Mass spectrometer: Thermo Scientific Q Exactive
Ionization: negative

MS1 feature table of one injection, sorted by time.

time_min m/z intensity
5.41 283.083 6.0e4
5.41 111.020 5.5e4
5.41 337.071 5.4e4
5.41 97.965 5.2e4
5.41 110.899 4.3e4
5.44 330.919 3.9e5
5.44 146.032 1.1e5
5.46 144.035 1.8e5
5.49 118.001 1.0e5
5.51 116.004 1.7e5
5.51 174.964 4.0e4
5.54 158.126 4.4e4
5.54 220.971 3.8e4
5.56 171.004 7.5e4
5.59 170.051 1.0e5
5.59 203.034 8.7e4
5.59 172.048 6.6e4
5.67 226.004 4.8e4
5.67 158.126 4.2e4
5.72 222.010 7.8e4
5.74 158.126 4.1e4
5.77 224.007 1.1e5
5.77 169.007 8.2e4
5.82 257.068 2.9e5
5.89 225.051 4.9e4
5.97 276.057 4.6e4
6.02 278.054 5.7e4
6.04 223.054 4.9e4
6.14 333.109 1.1e5
6.14 252.039 3.9e4
6.17 301.107 1.1e5
6.24 236.033 6.7e4
6.26 335.125 2.2e5
6.34 373.098 5.1e4
6.34 336.128 4.5e4
6.36 371.101 1.6e5
6.39 157.998 4.0e4
6.46 193.911 4.0e4
6.58 173.004 1.9e5
6.63 221.154 1.6e5
6.63 332.153 4.2e4
6.65 236.105 2.2e5
6.65 151.062 6.7e4
6.65 136.863 3.9e4
6.68 167.996 1.9e5
6.68 121.053 8.8e4
6.68 678.996 4.6e4
6.68 309.171 4.0e4
6.70 108.045 1.8e5
6.70 227.087 1.2e5
6.70 220.147 6.1e4
6.70 479.991 5.3e4
6.72 136.040 6.9e4
6.72 120.045 5.7e4
6.72 800.673 4.6e4
6.72 205.039 4.3e4
6.72 944.676 3.8e4
6.75 169.063 7.5e4
6.75 242.078 4.7e4
6.77 168.137 1.8e5
6.77 218.053 4.2e4
6.80 360.120 6.7e4
6.80 170.073 5.1e4
6.80 147.012 4.2e4
6.82 167.997 2.1e5
6.82 149.997 7.0e4
6.82 135.048 5.9e4
6.82 203.950 4.8e4
6.82 801.338 3.9e4
6.84 203.042 1.3e5
6.87 167.054 1.2e5
6.87 287.612 9.9e4
6.87 222.080 4.1e4
6.91 92.034 4.0e5
6.91 74.024 3.0e5
6.91 295.609 4.3e4
6.94 89.043 1.6e5
6.94 213.051 1.4e5
6.94 325.008 4.4e4
6.94 228.026 3.8e4
6.96 221.041 1.8e5
6.96 288.619 8.1e4
6.96 803.335 4.0e4
6.96 429.651 4.0e4
6.96 678.329 3.8e4
6.99 223.038 6.3e4
6.99 117.038 5.9e4
6.99 153.059 4.4e4
7.01 167.998 1.2e5
7.01 211.036 9.3e4
7.01 136.863 6.5e4
7.03 218.933 1.4e5
7.03 375.114 6.2e4
7.03 220.929 4.5e4
7.03 89.035 4.0e4
7.06 121.032 2.2e5
7.06 179.035 1.2e5
7.06 165.055 1.2e5
7.06 182.057 8.6e4
7.06 213.017 4.7e4
